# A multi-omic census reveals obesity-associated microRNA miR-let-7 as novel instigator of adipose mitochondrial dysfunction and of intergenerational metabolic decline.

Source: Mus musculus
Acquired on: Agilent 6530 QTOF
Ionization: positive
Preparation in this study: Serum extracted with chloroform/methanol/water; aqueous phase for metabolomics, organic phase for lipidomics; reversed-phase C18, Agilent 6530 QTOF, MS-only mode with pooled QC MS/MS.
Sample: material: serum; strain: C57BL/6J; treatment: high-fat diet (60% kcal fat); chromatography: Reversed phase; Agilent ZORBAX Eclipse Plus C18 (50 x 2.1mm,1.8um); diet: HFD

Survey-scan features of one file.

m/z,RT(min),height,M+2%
260.149,2.29,1.0e3,-
68.994,2.29,9.2e2,-
113.964,2.29,1.0e3,-
156.046,2.29,8.5e2,-
159.966,2.29,7.8e2,-
169.051,2.29,7.8e2,-
135.101,2.30,2.0e3,-
157.083,2.30,1.2e3,-
124.086,2.30,9.5e2,-
235.093,2.32,1.1e3,-
132.194,2.32,8.9e2,-
142.053,2.32,7.3e2,-
178.122,2.32,1.2e3,-
172.096,2.32,9.2e2,-
386.126,2.32,8.9e2,-
215.139,2.32,8.3e2,-
162.110,2.32,7.2e2,-
694.141,2.33,1.4e3,-
268.104,2.33,9.9e2,-
101.078,2.33,9.2e2,-
695.348,2.33,8.0e2,-
243.133,2.33,3.1e3,-
354.212,2.33,8.6e2,-
183.987,2.33,8.5e2,-
330.167,2.33,7.4e2,-
464.082,2.34,2.3e3,-
221.092,2.34,2.6e3,-
186.077,2.35,9.0e2,-
102.126,2.35,7.4e2,-
185.037,2.35,7.7e2,-
274.125,2.36,2.4e3,-
144.100,2.36,1.6e3,-
113.963,2.36,1.1e3,-
124.089,2.36,8.9e2,-
203.063,2.37,1.6e3,-
139.963,2.37,1.2e3,-
199.997,2.37,1.0e3,-
193.927,2.37,7.6e2,-
188.051,2.38,1.8e3,-
127.037,2.38,1.1e3,-
216.046,2.38,1.6e3,-
233.060,2.38,1.4e3,-
225.002,2.38,8.6e2,-
244.999,2.38,8.1e2,-
137.052,2.38,7.9e2,-
136.050,2.39,3.0e3,-
149.018,2.39,2.3e3,-
419.314,2.39,1.0e3,-
113.965,2.39,7.5e2,-
151.036,2.39,1.2e3,-
291.071,2.39,1.0e3,-
268.101,2.39,9.1e2,-
943.991,2.40,2.6e3,-
262.168,2.40,1.1e3,-
116.071,2.40,9.8e2,-
131.930,2.40,1.5e3,-
223.991,2.40,1.1e3,-
61.038,2.40,9.6e2,-
263.076,2.41,1.7e3,-
204.123,2.41,8.5e2,-
154.966,2.41,1.5e3,-
180.990,2.43,1.1e3,-
124.088,2.43,7.7e2,-
162.109,2.43,8.1e2,-
174.954,2.44,9.9e2,-
194.119,2.44,9.0e2,-
152.023,2.44,8.9e2,-
349.111,2.44,7.7e2,-
160.076,2.44,1.6e3,-
186.074,2.44,1.0e3,-
124.086,2.45,1.1e3,-
109.076,2.45,1.0e3,-
257.969,2.45,7.5e2,-
268.102,2.45,7.1e2,-
128.068,2.45,8.0e2,-
123.056,2.45,7.7e2,-
146.073,2.46,1.1e3,-
241.155,2.46,8.7e2,-
149.987,2.46,7.5e2,-
241.159,2.46,7.8e2,-
197.997,2.46,7.5e2,-
85.029,2.46,7.2e2,-
247.945,2.47,7.0e2,-
259.126,2.48,2.5e3,-
224.127,2.48,1.3e3,-
156.046,2.48,1.3e3,-
230.100,2.48,9.7e2,-
101.079,2.48,8.5e2,-
315.998,2.49,3.3e3,-
167.014,2.49,1.5e3,-
142.960,2.49,1.3e3,-
61.037,2.49,8.3e2,-
140.961,2.49,8.2e2,-
110.009,2.50,1.6e3,-
223.988,2.50,1.0e3,-
178.122,2.51,1.1e3,-
131.072,2.51,1.2e3,-
469.108,2.51,9.7e2,-
194.117,2.51,9.4e2,-
138.966,2.51,8.0e2,-
207.989,2.52,9.3e2,-
140.965,2.52,7.5e2,-
144.064,2.52,3.9e3,-
209.039,2.52,1.9e3,-
203.037,2.53,2.1e3,-
139.967,2.53,1.0e3,-
119.071,2.54,3.5e3,-
147.068,2.54,3.1e3,-
103.039,2.54,2.5e3,-
249.028,2.54,1.2e3,-
87.044,2.55,1.3e3,-
45.034,2.55,1.2e3,-
197.996,2.55,7.0e2,-
145.050,2.55,1.7e3,-
147.109,2.55,8.1e2,-
235.047,2.56,2.4e3,-
133.089,2.56,2.3e3,-
178.125,2.56,8.8e2,-
90.008,2.57,9.2e2,-
143.958,2.57,6.9e2,-
130.966,2.58,1.1e3,-
102.013,2.59,4.2e3,-
169.046,2.59,1.3e3,-
109.075,2.59,8.0e2,-
193.930,2.59,7.7e2,-
145.048,2.59,2.0e3,-
207.984,2.59,1.5e3,-
293.076,2.59,7.7e2,-
230.100,2.60,1.0e3,-
236.940,2.60,7.0e2,-
249.145,2.61,1.2e3,-
203.051,2.61,1.2e3,-
174.957,2.61,1.0e3,-
218.137,2.61,7.0e2,-
130.045,2.61,1.2e3,-
180.989,2.61,1.1e3,-
167.012,2.62,1.7e3,-
224.129,2.62,8.0e2,-
154.968,2.62,1.5e3,-
146.072,2.62,7.7e2,-
195.994,2.63,1.2e3,-
183.988,2.63,1.1e3,-
223.991,2.63,1.0e3,-
140.068,2.64,3.2e3,-
140.962,2.64,8.4e2,-
128.069,2.64,7.7e2,-
136.050,2.64,2.0e3,-
142.963,2.65,1.2e3,-
159.966,2.65,1.0e3,-
130.968,2.66,9.9e2,-
171.993,2.66,8.0e2,-
182.090,2.66,7.5e2,-
146.076,2.66,9.4e2,-
171.996,2.67,9.3e2,-
91.505,2.67,8.9e2,-
142.053,2.67,7.9e2,-
158.964,2.67,3.7e3,-
42.034,2.68,2.5e3,-
201.004,2.68,1.0e3,-
123.059,2.69,7.2e2,-
61.065,2.70,1.6e3,-
154.971,2.70,1.3e3,-
43.055,2.70,3.0e3,-
327.190,2.70,1.4e3,-
179.111,2.70,9.8e2,-
110.010,2.71,1.6e3,-
199.087,2.71,9.8e2,-
84.081,2.71,2.8e3,-
98.984,2.71,2.0e3,-
416.122,2.71,1.9e3,-
115.061,2.72,1.3e3,-
418.119,2.72,1.1e3,-
277.030,2.72,9.1e2,-
117.056,2.72,8.9e2,-
291.164,2.72,7.8e2,-
193.099,2.72,7.1e2,-
142.060,2.72,1.4e3,-
197.998,2.72,1.3e3,-
159.065,2.72,1.2e3,-
161.179,2.72,1.1e3,-
277.025,2.72,9.2e2,-
183.990,2.73,1.0e3,-
115.056,2.73,9.5e2,-
290.160,2.74,3.2e3,-
184.985,2.74,1.3e3,-
182.086,2.74,6.9e2,-
417.117,2.75,3.7e3,-
239.023,2.75,7.9e2,-
88.509,2.75,7.1e2,-
159.001,2.76,1.3e3,-
171.990,2.76,8.0e2,-
151.097,2.76,1.2e3,-
183.987,2.76,1.0e3,-
159.965,2.78,9.7e2,-
230.101,2.78,8.4e2,-
116.976,2.78,1.7e3,-
174.955,2.78,9.5e2,-
144.035,2.80,1.3e3,-
151.033,2.80,1.1e3,-
186.076,2.80,1.0e3,-
156.042,2.80,7.7e2,-
221.095,2.80,6.9e2,-
224.130,2.81,1.0e3,-
143.958,2.81,7.2e2,-
61.039,2.82,8.1e2,-
127.045,2.82,7.8e2,-
199.026,2.82,7.6e2,-
154.967,2.82,1.3e3,-
138.965,2.82,7.5e2,-
90.508,2.83,1.8e3,-
148.096,2.83,1.7e3,-
102.089,2.83,1.1e3,-
151.094,2.83,1.0e3,-
119.088,2.83,8.1e2,-
199.990,2.83,7.2e2,-
257.967,2.83,8.5e2,-
179.990,2.84,3.3e3,-
130.969,2.84,1.1e3,-
207.986,2.85,1.2e3,-
263.080,2.86,1.2e3,-
181.987,2.86,1.0e3,-
96.961,2.86,1.0e3,-
139.964,2.87,1.3e3,-
194.118,2.87,1.2e3,-
110.008,2.87,1.2e3,-
128.070,2.87,8.1e2,-
130.045,2.88,7.3e2,-
89.008,2.88,7.0e2,-
223.989,2.88,1.4e3,-
197.997,2.88,8.9e2,-
257.965,2.88,7.6e2,-
142.961,2.89,1.3e3,-
224.127,2.89,1.2e3,-
109.076,2.89,1.1e3,-
694.143,2.89,1.2e3,-
340.160,2.89,1.2e3,-
123.059,2.89,8.5e2,-
142.056,2.90,8.4e2,-
174.955,2.90,7.7e2,-
115.040,2.91,2.3e3,-
87.045,2.91,1.3e3,-
227.995,2.91,2.2e3,-
183.985,2.92,9.7e2,-
144.035,2.92,8.3e2,-
159.003,2.93,1.5e3,-
99.043,2.93,1.3e3,-
245.149,2.93,8.2e2,-
180.992,2.94,1.0e3,-
99.046,2.94,9.2e2,-
143.959,2.94,8.5e2,-
234.953,2.94,9.0e2,-
156.042,2.95,1.6e3,-
149.987,2.95,1.2e3,-
147.076,2.95,8.7e2,-
142.051,2.96,7.9e2,-
138.964,2.96,7.0e2,-
263.077,2.97,1.5e3,-
146.073,2.97,1.1e3,-
257.968,2.97,7.6e2,-
154.971,2.97,1.2e3,-
152.026,2.98,7.8e2,-
100.157,2.98,6.9e2,-
217.154,2.99,1.2e3,-
146.076,2.99,9.2e2,-
340.155,3.00,1.4e3,-
279.136,3.00,1.1e3,-
127.039,3.00,8.0e2,-
151.096,3.00,7.4e2,-
924.014,3.01,2.2e3,-
110.010,3.01,1.5e3,-
183.984,3.01,8.2e2,-
186.970,3.01,7.8e2,-
203.051,3.02,1.4e3,-
228.043,3.02,8.9e2,-
161.017,3.02,8.6e2,-
441.296,3.02,7.3e2,-
108.961,3.02,7.0e2,-
307.065,3.03,2.6e3,-
61.008,3.03,2.5e3,-
151.035,3.03,1.1e3,-
136.051,3.04,2.2e3,-
124.087,3.04,1.3e3,-
253.026,3.04,1.2e3,-
236.939,3.04,7.6e2,-
84.960,3.05,1.5e3,-
154.966,3.05,1.4e3,-
212.001,3.05,9.6e2,-
234.947,3.05,7.4e2,-
184.983,3.05,1.1e3,-
149.986,3.05,9.6e2,-
207.986,3.06,1.2e3,-
101.080,3.06,9.0e2,-
195.993,3.07,1.4e3,-
224.129,3.07,9.8e2,-
245.152,3.07,7.6e2,-
139.963,3.07,1.3e3,-
110.012,3.07,1.1e3,-
154.972,3.08,1.1e3,-
151.034,3.09,1.1e3,-
159.967,3.09,1.0e3,-
419.311,3.10,9.9e2,-
197.997,3.10,8.9e2,-
199.988,3.10,6.9e2,-
142.961,3.11,1.5e3,-
257.970,3.12,8.5e2,-
113.059,3.12,8.4e2,-
245.147,3.12,7.2e2,-
97.969,3.13,3.3e3,-
159.967,3.13,1.4e3,-
180.990,3.13,1.1e3,-
143.993,3.13,7.6e2,-
72.937,3.14,7.8e2,-
81.521,3.15,3.2e3,-
160.074,3.15,9.8e2,-
146.076,3.16,1.1e3,-
151.034,3.16,1.2e3,-
224.126,3.17,1.2e3,-
144.036,3.18,9.0e2,-
128.070,3.18,7.5e2,-
441.292,3.18,7.1e2,-
176.128,3.18,1.6e3,-
263.075,3.18,1.3e3,-
234.028,3.18,1.1e3,-
183.987,3.18,1.1e3,-
90.510,3.19,1.4e3,-
156.969,3.19,7.2e2,-
146.073,3.19,1.1e3,-
142.053,3.19,8.7e2,-
177.107,3.19,8.6e2,-
245.150,3.20,1.2e3,-
149.987,3.20,8.1e2,-
263.078,3.21,1.5e3,-
139.965,3.21,1.3e3,-
944.992,3.21,8.4e2,-
130.045,3.21,1.0e3,-
203.053,3.21,9.0e2,-
224.129,3.22,1.0e3,-
60.046,3.22,9.4e2,-
207.983,3.22,9.0e2,-
96.961,3.23,1.1e3,-
130.008,3.24,3.3e3,-
128.070,3.24,7.5e2,-
186.969,3.25,7.8e2,-
167.013,3.25,1.5e3,-
86.096,3.25,9.2e2,-
716.120,3.25,7.1e2,-
186.075,3.26,9.9e2,-
124.086,3.27,1.2e3,-
184.989,3.27,1.0e3,-
328.084,3.27,7.9e2,-
655.170,3.29,2.4e3,-
143.958,3.29,7.7e2,-
131.932,3.29,7.0e2,-
151.035,3.30,1.0e3,-
90.008,3.30,9.2e2,-
694.139,3.30,8.7e2,-
130.047,3.30,8.6e2,-
144.064,3.30,2.7e3,-
159.003,3.30,1.7e3,-
154.968,3.30,1.6e3,-
89.008,3.30,8.9e2,-
195.994,3.31,1.3e3,-
139.963,3.31,1.2e3,-
213.085,3.31,7.5e2,-
144.060,3.32,1.8e3,-
263.077,3.32,1.6e3,-
130.966,3.33,1.1e3,-
90.006,3.33,7.1e2,-
223.990,3.34,1.5e3,-
110.011,3.34,1.4e3,-
245.149,3.34,1.3e3,-
183.985,3.34,1.1e3,-
143.956,3.34,8.3e2,-
151.093,3.34,7.6e2,-
145.048,3.35,1.9e3,-
298.114,3.35,1.2e3,-
132.003,3.35,7.8e2,-
336.072,3.35,1.7e3,-
263.076,3.35,1.7e3,-
320.096,3.36,3.1e3,-
116.976,3.36,1.5e3,-
192.065,3.36,1.2e3,-
371.188,3.36,1.1e3,-
200.996,3.36,8.4e2,-
257.969,3.36,7.4e2,-
61.038,3.36,6.9e2,-
152.023,3.37,9.1e2,-
224.127,3.37,1.6e3,-
371.195,3.37,1.1e3,-
59.059,3.37,9.3e2,-
156.044,3.38,1.7e3,-
130.969,3.38,9.7e2,-
150.057,3.38,9.3e2,-
138.963,3.38,7.0e2,-
419.316,3.39,1.1e3,-
103.039,3.39,1.0e3,-
359.144,3.39,8.9e2,-
149.987,3.39,8.2e2,-
143.960,3.39,8.1e2,-
123.056,3.39,7.5e2,-
